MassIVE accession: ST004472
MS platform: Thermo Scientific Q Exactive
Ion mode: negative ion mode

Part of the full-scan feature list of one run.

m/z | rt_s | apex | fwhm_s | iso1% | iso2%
144.103 | 523 | 2.9e5 | 24 | - | -
115.076 | 523 | 3.9e5 | 54 | - | -
267.073 | 524 | 2.4e5 | 29 | - | -
119.947 | 524 | 5.2e5 | 49 | - | -
106.041 | 525 | 1.3e5 | 2 | - | -
122.033 | 526 | 1.8e5 | 60 | - | -
130.051 | 527 | 3.7e5 | 9 | 9 | -
88.040 | 528 | 2.8e5 | 4 | - | -
164.140 | 529 | 6.3e5 | 2 | 10 | -
218.208 | 529 | 3.4e5 | 2 | - | -
218.003 | 529 | 2.7e5 | 2 | - | -
203.177 | 529 | 1.2e5 | 2 | - | -
94.925 | 529 | 2.4e5 | 2 | - | -
88.040 | 530 | 4.8e5 | 2 | - | -
148.048 | 530 | 2.3e5 | 9 | - | -
74.024 | 530 | 1.2e5 | 4 | - | -
164.137 | 530 | 7.0e5 | 2 | - | -
164.003 | 530 | 8.6e5 | 8 | - | -
219.077 | 530 | 3.4e5 | 17 | 14 | -
74.024 | 531 | 1.3e5 | 5 | - | -
322.077 | 532 | 6.4e5 | 13 | - | -
446.203 | 533 | 1.4e5 | 7 | - | -
88.040 | 533 | 8.2e5 | 3 | - | -
439.219 | 533 | 4.1e5 | 6 | - | -
459.195 | 533 | 1.9e5 | 6 | - | -
276.061 | 534 | 7.2e5 | 9 | 13 | 34
283.103 | 534 | 2.7e5 | 10 | - | -
346.015 | 534 | 1.4e5 | 8 | - | -
101.060 | 534 | 4.0e5 | 3 | - | -
299.070 | 534 | 1.4e5 | 20 | - | -
400.054 | 534 | 1.3e5 | 12 | 14 | -
71.013 | 534 | 1.2e5 | 2 | - | -
88.040 | 534 | 8.3e5 | 2 | - | -
445.199 | 534 | 6.4e5 | 7 | - | -
303.029 | 534 | 6.0e5 | 9 | 16 | -
303.081 | 535 | 8.8e5 | 9 | - | -
148.048 | 535 | 3.4e5 | 4 | - | -
444.203 | 535 | 1.8e5 | 6 | - | -
244.099 | 535 | 1.5e5 | 12 | - | -
334.020 | 535 | 1.4e5 | 10 | - | -
300.106 | 535 | 2.8e5 | 8 | 24 | -
364.123 | 535 | 1.9e5 | 12 | - | -
244.082 | 535 | 1.2e5 | 7 | - | -
203.173 | 535 | 1.7e5 | 12 | - | -
88.040 | 536 | 8.2e5 | 2 | 2 | -
119.035 | 536 | 4.8e5 | 6 | - | -
321.080 | 536 | 1.8e5 | 12 | - | -
94.980 | 536 | 4.8e5 | 2 | - | -
83.025 | 536 | 4.2e5 | 6 | - | -
281.248 | 536 | 1.8e5 | 8 | - | -
115.076 | 537 | 3.6e5 | 5 | - | -
115.040 | 537 | 4.9e5 | 6 | - | -
101.060 | 537 | 4.1e5 | 4 | - | -
88.040 | 537 | 5.9e5 | 3 | - | -
218.003 | 537 | 5.3e5 | 2 | - | -
115.076 | 537 | 3.4e5 | 2 | - | -
142.066 | 538 | 1.7e5 | 22 | - | -
71.013 | 538 | 1.2e5 | 5 | - | -
116.050 | 538 | 5.4e5 | 24 | - | -
181.073 | 538 | 1.7e5 | 9 | - | -
74.024 | 538 | 1.3e5 | 4 | - | -
119.947 | 539 | 4.4e5 | 2 | - | -
239.059 | 539 | 1.7e5 | 24 | - | -
72.009 | 539 | 1.3e5 | 2 | - | -
285.085 | 539 | 2.2e5 | 24 | - | -
96.960 | 539 | 1.5e5 | 3 | - | -
261.041 | 539 | 2.7e5 | 22 | - | -
146.045 | 539 | 1.3e5 | 7 | - | -
115.040 | 540 | 4.3e5 | 2 | - | -
203.175 | 540 | 1.9e5 | 10 | - | -
130.041 | 540 | 1.3e5 | 1 | - | -
119.947 | 541 | 4.9e5 | 3 | - | -
101.061 | 541 | 4.0e5 | 4 | - | -
92.928 | 541 | 3.5e5 | 5 | - | -
115.076 | 542 | 3.6e5 | 2 | 8 | -
194.045 | 542 | 2.9e5 | 9 | 10 | -
74.024 | 542 | 1.3e5 | 4 | - | -
72.009 | 542 | 1.2e5 | 2 | - | -
254.015 | 542 | 4.6e5 | 47 | 8 | -
158.061 | 542 | 4.0e5 | 22 | - | -
351.132 | 542 | 3.0e5 | 15 | 20 | -
329.151 | 542 | 2.6e5 | 16 | 19 | -
200.048 | 542 | 2.5e5 | 19 | - | -
368.161 | 542 | 2.1e5 | 17 | 24 | -
202.990 | 542 | 1.9e5 | 8 | - | -
130.039 | 543 | 5.0e5 | 2 | - | -
222.030 | 543 | 4.3e5 | 30 | - | -
148.048 | 543 | 4.2e5 | 17 | - | -
235.953 | 543 | 3.3e5 | 29 | - | -
306.083 | 543 | 1.6e5 | 21 | - | -
390.143 | 543 | 1.5e5 | 12 | 31 | -
260.059 | 543 | 4.5e5 | 28 | - | -
119.947 | 543 | 5.4e5 | 2 | - | -
199.037 | 544 | 5.9e5 | 8 | - | -
144.045 | 544 | 1.9e5 | 43 | - | -
118.066 | 544 | 1.5e5 | 23 | - | -
119.035 | 544 | 9.0e5 | 28 | - | -
165.069 | 544 | 4.1e5 | 22 | - | -
94.925 | 544 | 2.6e5 | 37 | - | -
203.176 | 544 | 1.5e5 | 4 | - | -
